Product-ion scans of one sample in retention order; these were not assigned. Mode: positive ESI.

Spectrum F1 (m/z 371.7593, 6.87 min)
108.9881 50
120.9772 48
122.9951 52
164.0143 54
167.9969 48
183.9654 42
185.9466 43
194.0081 43
214.9990 51
245.9969 48
270.9233 78
272.9055 42
272.9811 50
305.9888 43
311.0003 60
320.0011 51
329.0534 53
329.9958 48
331.9986 44
338.9999 52
340.0045 81
346.1544 46
349.0053 100
352.9448 45
367.0056 50

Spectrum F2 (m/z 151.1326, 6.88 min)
93.0692 2
94.0761 2
105.0618 3
105.0761 3
106.0658 3
107.0828 3
108.0796 3
109.0232 3
110.0127 3
114.0144 2
117.9558 3
118.0704 3
120.0825 5
121.0854 3
122.0953 2
132.0072 3
132.9808 2
134.0966 10
134.1718 2
135.1038 100
136.1058 16
137.1230 2
138.0895 2
148.1107 2
151.1316 15

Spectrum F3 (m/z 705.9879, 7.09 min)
179.9521 8
184.0761 7
243.9349 9
307.9205 12
345.7584 7
416.7626 7
417.2259 16
436.8916 12
458.4578 11
462.5107 8
472.7834 8
480.4480 9
495.9341 7
510.9149 13
512.8645 9
527.4888 12
534.8964 9
539.0742 11
542.9213 9
550.8518 10
554.1638 8
563.5419 11
580.3647 12
600.1395 8
602.0277 14
606.0287 9
614.8251 8
615.4520 13
622.0013 9
622.0410 20
629.2490 9
644.0101 100
645.0103 30
646.0156 8
648.2713 9
659.0173 8

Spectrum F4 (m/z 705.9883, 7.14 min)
292.9713 9
346.0695 9
358.9941 8
406.8483 9
412.9647 7
418.8456 8
457.0232 8
468.9489 7
475.8567 8
484.8813 7
485.8986 9
493.8226 13
515.9341 10
519.0217 10
528.9161 10
531.0374 8
546.9868 10
551.1277 14
563.4744 9
563.5381 16
571.8290 8
581.0700 9
582.0149 7
598.7900 7
602.0308 12
608.1138 10
626.8902 10
633.6301 7
639.6459 13
640.3457 6
644.0070 100
645.0228 26
646.0440 11
662.9471 10
665.1832 15
685.0214 8

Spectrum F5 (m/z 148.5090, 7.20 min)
88.0303 6
100.9876 5
103.0520 3
104.0078 3
106.0049 14
106.0597 4
107.0704 4
108.0798 4
108.9880 4
117.0692 4
119.0728 4
120.0788 8
123.9660 3
124.0139 11
130.0073 4
131.0624 3
132.0027 6
133.0704 4
134.0960 50
135.1040 100
135.1423 4
136.1070 7
137.0624 2
137.1323 3

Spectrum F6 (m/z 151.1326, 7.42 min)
104.0463 2
105.0699 4
108.0818 2
110.9790 4
117.9666 2
120.0791 11
121.0822 2
130.0073 2
134.0956 30
134.9911 2
135.1037 100
136.1075 19
137.1051 2
148.1198 2
151.1292 19

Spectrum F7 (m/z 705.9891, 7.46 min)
254.8875 11
267.9506 12
338.8765 14
396.9457 12
431.1410 12
434.6897 8
436.9326 14
453.0112 13
454.9745 14
462.0057 8
475.8304 9
497.8594 7
548.9570 11
557.4246 9
563.5323 15
565.5356 11
570.2402 9
589.7803 11
602.0408 9
617.4136 10
622.0161 9
622.0657 10
632.8735 8
639.9777 10
644.0088 100
644.9110 8
645.0041 21
646.0401 16
646.8532 11
649.4423 9
661.9018 9
662.9416 12
681.9377 11
683.0660 9
686.9661 12
705.9976 14

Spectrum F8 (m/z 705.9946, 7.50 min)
317.1488 16
354.8806 17
389.9273 12
431.7281 10
435.8233 8
435.8981 11
435.9854 10
440.3637 14
500.4296 14
509.9348 14
526.8893 9
535.0209 13
539.9115 9
550.8380 8
563.5356 12
567.5110 8
570.8584 7
574.9025 8
574.9884 7
576.9036 15
600.0714 8
601.8276 10
615.0375 9
622.9150 9
627.4083 13
629.1243 12
630.1481 11
644.0085 100
644.1483 15
645.0171 20
645.9983 9
646.0458 15
662.0453 9
682.9518 7
685.9769 11
690.3571 11

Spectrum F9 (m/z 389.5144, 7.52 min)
143.0039 47
149.0204 40
177.0724 42
193.9998 54
212.9496 43
237.1017 37
250.9346 52
256.9506 43
259.8044 42
261.0149 43
275.9849 52
314.9163 36
320.9987 70
321.3875 54
329.2285 54
329.9458 42
331.0384 38
349.0006 100
350.0137 54
357.0019 39
358.0104 41
363.8822 35
367.6732 61
373.2042 41

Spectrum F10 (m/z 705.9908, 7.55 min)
168.8958 10
184.0842 8
185.0711 11
316.9113 12
322.9306 9
350.8915 14
359.2390 8
371.4301 15
392.9235 8
424.8787 8
489.8941 8
498.9124 10
510.9778 10
523.3512 9
528.7877 14
535.8957 12
563.5382 10
563.8945 11
579.9236 10
588.9977 10
602.0109 19
614.0605 11
622.0211 11
623.9733 11
626.3120 13
643.7896 10
644.0106 100
644.2037 9
645.0104 11
646.0024 8
658.2205 8
659.9883 8
661.1699 8
665.9067 9
680.9507 7
702.9319 8

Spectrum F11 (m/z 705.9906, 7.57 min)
135.0036 8
193.9583 14
195.0410 11
226.9409 10
295.1964 10
332.9422 14
349.9453 14
350.8916 7
362.9225 9
377.0666 7
384.9329 7
399.1575 9
401.8978 7
419.1348 9
460.1469 7
476.8991 10
477.8079 10
493.7960 8
501.0263 6
534.8138 9
555.8706 10
558.9576 9
561.9446 7
563.5705 10
564.5377 10
569.1479 10
574.9741 7
582.0201 8
602.0084 12
606.0975 9
606.8032 8
614.9980 8
644.0101 100
645.0048 19
685.8883 13
694.5099 9

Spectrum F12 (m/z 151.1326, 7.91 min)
59.0686 2
92.0564 2
103.0500 2
106.0632 3
107.0728 5
109.0898 2
120.0788 7
121.0782 2
122.0171 2
122.0941 3
132.0016 2
133.0911 2
134.0959 28
135.1040 100
136.1080 24
137.1067 3
138.0942 3
148.1173 3
151.1295 20

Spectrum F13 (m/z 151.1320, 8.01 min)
93.0732 2
94.0626 5
100.9556 2
105.0720 2
106.0679 5
107.0697 2
108.0778 3
110.9749 6
112.0004 2
117.9321 3
118.0618 5
120.0793 11
122.0611 2
128.9611 3
132.0874 3
134.0961 47
134.1710 2
135.1039 100
136.1067 7
137.1077 2
137.1603 2
138.1153 3
145.0197 3
149.1225 2
151.1298 30

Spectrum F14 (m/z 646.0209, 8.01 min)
293.9940 3
314.0306 3
362.8577 3
362.9376 3
377.8361 3
384.8821 3
393.1683 3
416.4703 2
420.9661 3
432.8951 2
440.8901 3
444.8311 2
457.0486 2
489.8595 2
520.3644 3
523.8887 2
563.8663 3
566.9612 3
590.4139 3
616.1831 3
643.0023 2
643.8201 2
644.0101 100
644.1332 2

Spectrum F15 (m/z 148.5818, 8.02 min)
91.0509 2
103.0540 4
104.0443 3
105.9408 3
106.0146 2
106.9058 2
107.0723 3
108.0798 5
120.0811 5
121.0342 4
121.0899 3
124.0154 7
125.9973 3
132.0818 3
134.0968 29
135.1041 100
136.1057 5
138.0872 3
147.0326 3

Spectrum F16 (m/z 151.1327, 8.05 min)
93.0712 2
108.0791 3
119.0687 2
120.0791 9
122.0973 4
133.0520 2
134.0960 30
135.1043 100
135.1326 2
136.1052 16
151.1322 22

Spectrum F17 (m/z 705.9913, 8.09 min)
289.0094 12
300.1063 9
308.3188 10
314.9164 11
351.9138 10
387.8747 6
400.7774 11
438.9073 8
454.8600 7
457.0740 9
465.1939 9
472.0952 8
473.8963 8
502.0068 6
517.9973 8
543.4177 13
565.5215 7
590.7040 9
596.1824 9
598.8580 12
602.0229 8
602.0620 12
603.1417 7
613.6908 15
617.8638 9
622.0361 9
630.9376 8
640.4713 13
642.9315 10
644.0139 100
645.0088 16
646.1652 6
655.1097 8
659.1553 8
662.8034 8
668.8270 8

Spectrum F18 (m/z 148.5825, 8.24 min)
91.0566 3
94.0625 4
95.0690 3
106.0010 9
106.0679 4
112.9586 2
117.0541 3
118.9783 3
120.0812 7
122.0896 2
124.0127 5
128.9876 4
132.0046 3
133.0865 2
134.0966 43
135.1034 100
136.1095 9
137.0718 2
137.1836 2
139.0923 3
142.9968 3
146.0809 3

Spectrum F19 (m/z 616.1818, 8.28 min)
110.9749 7
259.0060 13
288.9350 7
317.9184 10
325.1913 7
358.9789 13
408.3790 8
413.9722 6
415.1311 7
428.8219 7
447.1847 8
484.8724 11
497.1449 12
498.1349 7
499.1690 12
508.9331 7
511.8556 6
518.0562 7
519.7608 10
521.9136 7
532.3910 12
539.9995 10
549.1577 11
550.9174 7
553.8220 11
556.1662 9
557.1697 29
557.4576 10
558.1703 25
559.1381 11
561.0062 10
572.4525 7
592.0253 10
603.0000 12
614.1790 10
616.1737 100

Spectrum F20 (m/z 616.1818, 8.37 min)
149.0060 12
228.8940 8
228.9572 11
246.9813 8
272.0122 7
338.9391 9
355.9650 10
365.1401 7
372.9738 9
386.4260 10
435.8318 7
447.1176 8
457.9639 9
477.9907 8
498.1522 12
502.1586 7
529.0123 17
530.9411 8
532.8643 12
539.1497 8
540.0366 10
542.4024 12
544.1512 8
555.1641 13
556.1746 8
556.9786 9
557.1623 82
558.1628 60
559.1691 8
560.1746 8
574.1967 11
586.9616 9
588.9594 9
599.1505 11
614.1849 34
616.1761 100

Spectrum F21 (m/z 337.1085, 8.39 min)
176.9559 12
182.9573 10
183.9844 6
184.8712 10
187.9358 9
199.9265 15
222.9383 9
252.1277 11
274.8818 12
274.9082 8
275.1194 9
276.8982 14
277.2162 9
283.9802 10
294.9673 9
296.1919 10
303.3073 9
308.9517 10
312.9101 7
319.2220 7
331.2051 17
332.0350 14
337.1039 100

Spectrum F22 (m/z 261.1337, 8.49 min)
125.0697 10
128.9495 9
131.0009 11
137.9306 16
152.9502 12
161.0591 14
175.1129 10
176.0279 8
179.0057 14
179.9041 17
184.0654 10
188.9138 9
189.9218 10
194.9073 10
198.9709 8
208.0268 12
209.1190 13
216.0656 9
216.9265 11
230.0878 9
230.9610 6
234.9768 10
240.8922 11
249.9961 7
250.9599 14
251.1112 12
261.1309 100

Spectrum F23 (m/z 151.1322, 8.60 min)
91.0617 2
106.0617 2
108.0819 4
110.0126 2
120.0803 8
121.0809 3
133.0130 2
134.0960 45
135.1038 100
136.1070 13
148.1106 4
151.1312 25

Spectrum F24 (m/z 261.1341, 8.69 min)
128.9859 50
134.9781 81
153.9215 65
156.9660 100
158.9269 56
170.9401 71
175.9144 79
177.8784 32
179.9575 82
180.9493 49
188.0122 65
203.1356 82
212.9293 82
225.0979 60
231.9359 97
238.0251 36
258.2827 46

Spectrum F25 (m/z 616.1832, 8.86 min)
241.8414 15
243.9359 16
265.0592 14
305.0045 11
343.0181 12
363.1083 14
364.9119 12
366.8876 10
374.9287 13
424.9116 13
429.8859 11
472.1045 15
478.9919 12
479.8590 14
481.1328 14
488.4857 13
495.1590 11
498.1546 15
499.1393 11
500.1447 14
531.2207 14
535.8268 14
540.0117 16
543.1534 15
544.1557 15
545.1542 13
553.0103 14
555.1623 12
557.1604 100
558.1552 36
559.1644 11
571.9092 13
582.4955 14
591.8510 12
595.7841 11
614.1790 13

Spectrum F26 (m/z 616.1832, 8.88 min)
194.9379 11
232.9281 18
250.9189 10
268.9844 11
298.9249 12
330.9516 11
336.8683 10
363.8595 13
393.9760 13
395.8048 10
445.9021 10
448.7348 11
450.8663 15
464.0357 8
469.9405 10
486.4162 17
489.9339 11
494.9907 11
496.1426 13
496.7989 9
498.1587 19
498.2771 10
499.1393 19
510.8520 8
513.1982 8
530.9639 16
554.9372 9
555.1388 11
555.1741 17
556.6028 9
557.1666 56
558.1635 22
558.2144 8
559.1626 13
564.1452 22
616.1754 100

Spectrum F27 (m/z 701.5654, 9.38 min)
127.1437 13
184.0750 14
188.9138 17
240.9756 16
251.0892 14
353.8092 11
356.8705 11
365.1324 15
381.0265 12
390.9301 11
394.9026 14
414.8757 14
427.9076 12
451.8557 19
462.2883 14
481.9583 16
486.2934 13
492.2450 14
552.7594 14
563.5229 12
564.5424 15
564.8687 15
569.7131 13
578.9323 14
587.8007 16
606.8278 12
608.8542 12
615.8770 16
619.8492 15
622.0264 13
623.0194 13
644.0133 100
645.0095 19
654.9622 15
672.1871 12
679.0671 14

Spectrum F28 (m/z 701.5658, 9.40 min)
184.0737 13
449.0046 13
453.0367 7
479.8415 6
530.7345 6
555.2466 7
556.9220 10
563.5551 13
564.5186 8
584.8369 6
602.0375 11
609.8759 7
614.0951 7
617.8885 13
622.0311 8
633.3393 6
634.8026 7
637.9907 7
640.0231 8
644.0046 100
645.0002 13
647.3748 7
657.9797 6
680.9508 7
683.5863 9

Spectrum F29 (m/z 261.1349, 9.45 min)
114.9749 15
116.9099 6
135.0013 13
168.9270 9
172.9391 12
198.9597 9
204.1442 9
210.9679 17
215.9837 11
216.9265 11
220.9312 8
221.1490 7
233.1256 7
259.2738 11
261.1318 100

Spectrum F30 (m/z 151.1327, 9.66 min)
93.0666 2
108.0819 3
120.0810 8
134.0960 30
135.1042 100
136.1072 16
151.1308 17

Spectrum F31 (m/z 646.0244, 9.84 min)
135.0014 3
152.0607 5
179.9123 4
248.9370 4
312.7098 2
356.4048 4
358.8549 3
360.8823 3
394.8832 5
403.0002 4
428.9667 2
436.8465 4
490.8512 3
517.8168 4
524.9512 2
527.9879 3
542.0182 3
543.8917 2
549.1630 4
558.7889 3
583.0823 3
596.2998 4
602.0225 4
604.1204 4
627.9975 4
630.1988 3
632.1788 2
632.6142 2
639.9686 3
642.6649 2
643.6188 3
644.0117 100
646.0178 11

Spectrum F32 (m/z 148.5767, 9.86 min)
106.0649 2
120.0810 8
122.0949 3
124.0122 3
134.0958 36
135.1037 100
136.1071 3

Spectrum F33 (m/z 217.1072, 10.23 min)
100.9878 14
142.9113 12
152.9651 8
163.1446 10
164.9646 11
184.1223 16
192.9951 10
200.9834 10
206.9495 10
213.0022 10
217.1050 100

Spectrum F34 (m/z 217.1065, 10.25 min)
106.0721 8
128.9469 5
160.9881 5
194.9937 7
213.8715 5
215.1277 5
217.1044 100

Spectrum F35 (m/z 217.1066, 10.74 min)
97.9864 8
140.9198 13
151.9405 10
163.1421 5
173.0990 8
175.1368 8
177.9583 11
215.2154 9
217.1040 100

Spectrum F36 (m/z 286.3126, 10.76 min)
111.1197 17
160.9835 12
167.1445 10
180.9011 14
187.9660 13
192.8763 10
208.9581 6
229.1110 10
229.9854 14
237.9516 10
243.1371 13
251.8595 9
256.9765 11
263.1416 10
267.9217 17
268.3170 16
286.3096 100

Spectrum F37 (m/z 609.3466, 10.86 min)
216.0775 32
225.8751 11
236.9243 10
285.0446 8
318.8242 19
327.2298 16
346.9663 11
358.8699 10
359.6583 8
367.0367 15
389.8055 9
395.8567 9
404.8159 10
404.9361 12
408.3393 12
412.9448 9
428.2044 6
440.8822 12
464.7905 9
466.3283 13
474.9459 11
481.9238 10
485.3551 6
489.3444 7
494.9116 6
497.8109 8
500.8309 12
518.7637 6
524.9421 8
528.8571 9
540.8234 10
545.7870 14
551.0534 8
601.2767 6
609.3383 100

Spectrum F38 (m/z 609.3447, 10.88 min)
282.9150 7
301.2039 9
302.1407 10
327.2297 8
335.0739 12
337.1025 14
377.7397 11
380.8987 11
421.7346 8
462.9821 10
474.8114 6
479.8682 9
491.8304 10
535.8273 7
550.1007 8
551.7637 6
559.6406 11
567.7392 6
567.8436 10
571.1490 9
572.7101 5
592.0840 7
606.4362 8
606.5538 11
609.3387 100

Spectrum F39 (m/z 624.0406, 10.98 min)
288.9270 2
289.9413 2
331.9515 3
351.9571 3
393.9687 5
413.9775 3
415.9722 3
455.9857 5
475.9908 3
477.9880 4
540.0059 12
558.0176 6
622.0292 100

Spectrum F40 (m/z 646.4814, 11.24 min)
146.9845 12
155.0100 10
285.2564 11
286.2436 13
288.8542 9
303.9805 9
310.8720 11
372.8666 12
379.1762 10
391.8598 9
408.2428 10
427.9039 13
440.9324 11
482.8724 11
506.4540 13
507.4812 9
528.9945 10
553.2141 6
556.7209 13
563.1915 7
563.7206 6
570.0321 6
576.8136 11
578.8611 6
586.3500 6
591.8033 6
601.7308 10
621.0298 11
625.1630 12
643.4573 8
644.0089 100
644.0886 11

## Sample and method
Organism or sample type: Fusobacterium nucleatum
Mass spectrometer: maXis
Material: biofilm extract
Dataset: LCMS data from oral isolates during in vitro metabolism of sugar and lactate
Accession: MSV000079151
